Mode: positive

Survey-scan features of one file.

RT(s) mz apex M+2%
176 474.166 8.6e2 -
176 319.134 2.8e2 -
184 501.118 2.8e2 -
185 231.168 1.2e2 -
186 235.143 2.0e2 -
187 229.154 1.0e2 -
189 448.185 1.1e3 -
192 189.072 1.7e2 -
193 593.191 2.0e2 -
194 307.165 1.7e2 -
194 411.086 1.4e2 -
196 561.236 2.5e2 -
198 359.226 1.5e2 -
201 231.168 3.3e2 -
208 693.070 9.3e1 -
211 611.152 9.5e1 -
215 438.181 2.0e2 -
216 693.073 2.1e2 21
217 582.146 2.2e3 7
217 580.137 1.7e2 -
217 613.129 1.6e2 -
217 563.134 1.6e2 -
217 1162.287 1.1e2 -
218 436.170 3.0e2 -
218 438.184 2.6e2 -
219 177.053 2.8e2 -
221 452.167 1.0e2 -
223 401.156 2.1e2 -
223 581.141 8.7e2 -
226 406.163 1.0e2 -
226 452.166 1.1e2 -
227 595.159 2.4e2 -
227 265.152 1.2e2 -
228 1183.261 1.0e2 -
228 582.865 9.7e1 -
228 581.120 7.1e3 -
228 582.147 4.2e3 7
228 1161.282 3.2e2 24
228 1741.429 3.0e2 41
228 1214.197 1.2e2 -
228 564.139 9.3e1 -
229 580.136 2.9e2 -
229 613.135 2.1e2 9
229 579.128 1.7e2 -
230 406.159 1.4e2 -
230 727.205 1.1e2 -
231 603.126 1.9e2 -
231 408.176 1.3e2 -
232 563.136 2.0e2 -
232 245.183 2.7e2 -
233 1145.288 1.7e2 -
233 566.149 2.7e3 -
233 547.139 2.3e2 -
234 587.135 1.5e2 -
234 233.084 1.2e2 -
235 463.174 9.7e1 -
235 209.152 1.3e2 -
236 611.145 5.8e3 -
236 612.158 2.0e3 8
236 449.103 1.8e2 -
236 610.147 1.6e2 -
236 633.136 1.4e2 -
236 643.139 1.2e2 -
236 664.066 1.1e2 -
236 515.134 1.5e2 -
238 640.267 1.1e2 -
239 727.201 2.9e2 -
240 595.157 3.7e2 -
242 652.799 1.6e2 -
244 245.183 2.6e2 -
244 587.131 2.4e2 -
244 1151.278 1.8e2 26
244 1182.206 1.3e2 50
244 565.116 6.9e3 -
244 566.148 5.2e3 7
244 547.137 6.3e2 7
244 1693.438 4.9e2 43
244 1130.297 2.5e2 -
244 566.669 1.9e2 -
245 727.201 1.6e2 -
245 259.199 9.9e1 -
246 340.069 6.3e2 -
246 956.122 1.1e2 -
247 611.154 1.3e2 -
248 449.095 2.1e3 -
248 450.106 5.2e2 -
249 773.184 5.0e2 -
250 547.139 3.9e2 -
250 1693.435 1.0e2 -
250 568.153 2.2e2 -
250 1151.272 1.3e2 -
250 1183.217 9.3e1 -
253 634.223 1.2e2 -
254 655.180 1.0e2 -
256 236.173 6.0e2 -
257 596.164 3.6e3 8
257 433.108 3.7e2 -
257 617.139 2.5e2 12
257 648.072 1.8e2 -
257 649.074 1.4e2 -
257 1242.230 1.4e2 55
258 1211.291 1.1e2 38
261 480.214 1.2e3 7
261 579.164 5.1e2 10
261 815.217 3.5e2 -
263 179.068 2.1e2 -
263 105.032 1.0e2 -
264 757.190 3.1e3 11
264 771.204 1.1e2 29
265 787.197 7.4e3 12
265 626.175 3.6e3 8
265 482.231 5.6e2 -
265 1411.377 9.8e1 -
266 463.120 2.2e2 -
266 647.153 1.9e2 -
266 678.084 1.3e2 -
266 819.192 1.0e2 -
267 535.137 1.3e3 -
267 537.151 1.1e2 -
268 480.215 1.1e3 -
269 580.172 1.2e2 -
271 801.215 1.9e2 -
271 609.139 2.1e2 -
271 596.162 1.0e2 -
272 683.138 3.4e3 10
272 653.128 4.5e2 -
272 715.126 2.1e2 13
272 682.128 1.7e2 -
273 279.169 1.2e2 -
273 433.107 5.7e2 -
275 757.190 1.8e3 12
275 609.199 1.8e2 -
276 579.166 4.4e2 -
276 787.201 1.3e3 20
277 581.145 1.9e2 -
278 347.164 3.7e2 -
278 370.239 1.1e2 -
279 639.149 1.0e3 -
279 339.067 2.8e2 -
279 669.159 4.0e3 9
279 1337.311 1.0e2 -
280 503.183 1.1e3 9
280 311.125 3.2e2 -
280 341.136 2.5e2 -
280 593.143 1.5e2 -
280 538.223 1.4e2 -
280 701.154 1.0e2 -
280 520.189 1.0e2 -
282 147.041 3.2e2 -
283 463.116 9.1e2 7
284 449.100 1.5e3 6
286 321.056 3.1e2 -
286 479.114 1.5e2 -
291 823.197 2.4e2 -
291 147.042 1.4e2 -
291 855.134 1.2e2 33
291 854.124 1.0e2 -
291 802.214 9.1e3 7
291 1601.434 1.7e2 42
292 741.196 3.5e3 12
292 177.054 1.3e2 -
292 775.208 1.9e2 -
292 1571.421 1.4e2 44
293 772.204 8.4e3 8
293 1541.403 1.8e2 34
293 825.130 1.2e2 -
294 793.191 2.4e2 -
294 624.273 1.1e2 -
295 655.181 3.9e2 -
298 579.164 4.1e2 -
298 581.152 1.1e2 -
298 567.168 1.3e2 -
298 355.116 9.5e1 -
299 182.187 1.1e2 -
300 700.179 9.7e1 -
302 569.312 1.0e2 -
302 639.184 2.0e3 9
304 609.174 7.7e2 -
306 577.149 8.2e2 -
306 447.179 3.9e2 -
307 447.175 4.2e2 -
307 625.169 8.2e2 11
308 741.198 5.6e2 -
308 569.178 1.4e2 -
308 595.159 3.0e2 13
308 787.207 2.0e2 -
309 771.205 9.2e2 14
309 801.215 6.4e2 17
309 772.208 3.9e2 -
311 799.165 1.7e2 -
311 639.184 1.2e2 -
313 433.110 3.8e2 -
315 353.082 5.0e2 -
315 785.185 9.5e1 -
316 859.184 2.3e3 13
316 891.176 1.3e2 -
317 829.176 2.8e2 -
318 493.108 4.8e3 -
318 494.121 2.5e3 -
318 985.251 2.3e3 18
318 495.136 7.3e2 -
318 492.121 1.8e2 -
318 331.079 1.6e2 -
318 1038.168 1.2e2 -
319 955.239 3.0e2 -
320 463.113 1.7e3 -
320 214.177 3.7e2 -
321 845.203 7.5e2 17
321 815.194 3.1e2 -
321 191.142 1.3e2 -
322 393.185 1.5e2 -
328 659.191 2.5e2 -
331 831.226 5.6e2 -
331 493.128 4.9e2 -
331 745.194 1.1e2 -
332 771.204 2.4e2 -
332 714.192 1.2e2 -
332 689.199 1.7e3 13
332 719.214 2.8e2 -
332 711.186 1.1e2 -
332 515.144 1.0e2 -
332 649.256 9.4e1 -
334 715.182 1.1e2 -
334 801.217 4.4e2 -
335 595.290 2.1e2 -
335 635.281 1.9e2 -
335 271.188 1.2e2 -
338 659.190 5.1e2 -
339 719.213 2.5e2 -
340 771.234 1.0e2 -
340 801.214 5.7e2 18
341 567.164 1.3e2 -
343 741.194 1.6e2 -
343 689.200 2.0e3 11
345 771.206 3.3e2 -
347 213.147 1.3e2 -
356 1463.668 1.0e2 -
357 1462.020 2.9e2 -
359 741.190 1.0e2 -
363 699.187 2.6e2 12
364 775.202 1.7e2 -
365 659.187 1.5e2 -
368 629.128 1.3e2 -
368 689.201 2.1e2 -
374 823.331 1.1e2 -
374 342.305 2.9e2 -
377 287.052 1.2e2 -
378 689.197 1.2e2 -
379 430.124 1.2e2 -
380 399.195 2.1e2 -
380 179.140 9.3e1 -
383 447.213 1.3e2 -
422 497.139 1.8e2 -
425 331.073 9.2e2 -
426 332.082 2.0e2 -
428 527.147 8.3e2 -
429 301.066 1.4e2 -
430 487.339 1.3e2 -
430 505.347 2.3e2 -
431 710.360 1.6e3 -
431 351.203 1.5e3 -
431 275.190 1.3e3 -
431 711.365 1.2e3 42
431 293.203 9.6e2 -
431 352.213 4.4e2 -
431 195.134 3.8e2 -
431 679.430 3.6e2 -
431 294.211 2.8e2 -
431 715.367 2.3e2 -
431 364.131 1.9e2 -
431 149.131 1.8e2 -
431 603.420 1.5e2 -
431 487.334 1.4e2 -
431 681.415 1.2e2 -
431 257.187 1.2e2 -
431 621.430 1.2e2 -
431 708.366 1.1e2 -
431 385.148 1.1e2 -
431 213.148 1.0e2 -
431 266.058 9.9e1 -
431 311.218 9.7e1 -
431 585.407 9.3e1 -
431 276.200 4.0e2 -
431 364.128 1.9e2 -
431 709.370 9.3e1 -
434 497.138 1.9e2 6
439 527.148 5.1e2 -
453 613.294 1.0e2 -
453 612.290 1.2e2 -
454 366.144 9.6e1 -
455 307.084 1.2e2 -
456 366.148 9.9e1 -
457 266.058 1.1e2 -
457 714.393 1.2e3 -
457 715.398 9.1e2 50
457 295.221 8.2e2 -
457 277.212 5.7e2 -
457 683.463 3.0e2 -
457 507.364 2.0e2 -
457 719.398 2.0e2 24
457 385.160 1.4e2 -
457 213.149 1.3e2 -
457 177.127 9.9e1 -
458 353.222 1.3e3 -
458 195.135 4.6e2 -
458 296.228 2.0e2 -
458 149.131 1.8e2 -
458 489.349 1.0e2 -
459 598.308 2.9e2 -
459 599.315 2.0e2 46
460 197.150 1.6e2 -
462 197.152 2.2e2 -
463 279.089 1.3e2 -
463 482.226 7.3e2 -
463 179.138 6.5e2 -
463 161.128 5.3e2 -
463 483.232 4.2e2 -
463 485.237 1.8e2 39
463 180.145 1.2e2 -
463 271.084 1.2e2 -
463 162.135 9.4e1 -
464 269.082 1.7e2 -
464 238.064 1.4e2 -
464 237.144 1.2e2 -
476 158.961 1.2e2 -
480 549.300 2.6e2 9
480 567.312 1.1e2 12
491 158.961 1.3e2 -
548 387.173 9.3e2 -
548 433.238 9.8e1 -
549 105.069 1.4e2 -
550 121.064 9.2e1 -
551 404.203 1.1e2 -
551 409.157 3.8e2 8
551 388.180 2.7e2 -
551 418.219 1.7e2 -
551 795.330 1.2e2 -
552 432.234 3.3e2 -
611 460.266 1.6e2 9
612 701.361 9.8e1 -
613 694.392 2.7e2 -
626 335.255 2.4e2 -
627 497.305 5.2e2 7
627 659.357 5.1e2 11
627 660.356 2.1e2 -
627 515.317 1.4e2 -
627 1370.761 1.1e2 30
627 699.347 1.9e3 12
627 353.261 1.3e3 7
627 694.393 6.2e2 13
627 730.280 3.8e2 23
627 1375.711 3.3e2 34
627 261.218 3.0e2 -
627 705.323 2.8e2 -
627 335.253 2.5e2 -
627 704.322 2.4e2 -
627 367.141 1.9e2 -
627 677.368 1.7e2 -
627 708.395 1.3e2 -
627 1042.503 9.8e1 -
628 519.320 1.2e2 -
630 520.269 1.0e2 -
634 476.272 1.7e2 -
636 515.313 9.5e1 -
636 519.317 1.4e2 -
636 520.277 1.0e2 -
637 518.318 4.7e2 -
642 515.318 1.1e2 -
643 497.306 1.4e2 -
643 1375.716 1.1e2 32
643 695.397 1.8e2 -
665 277.212 5.5e2 -
675 333.239 2.9e2 -
676 522.298 1.8e2 -
677 580.281 1.1e2 -
680 261.220 1.2e2 -
681 478.286 7.6e2 8
681 479.290 2.0e2 -
681 701.368 9.6e1 -
683 522.294 2.9e2 10
683 520.331 1.7e3 -
683 522.287 3.1e2 10
683 580.279 1.2e2 16
684 635.195 9.7e1 -
684 561.264 9.4e1 -
685 635.201 1.0e2 -
685 601.257 9.7e1 -
685 579.277 3.8e2 -
688 560.373 1.5e2 -
689 353.263 7.5e2 -
689 1051.606 3.2e2 20
689 522.280 2.8e2 9
689 497.306 2.5e2 -
689 261.219 1.7e2 -
689 532.341 1.7e2 -
689 546.357 1.2e2 -
689 537.297 8.4e2 -
689 335.255 2.2e2 -
696 337.273 1.0e2 -
702 337.274 1.6e2 -
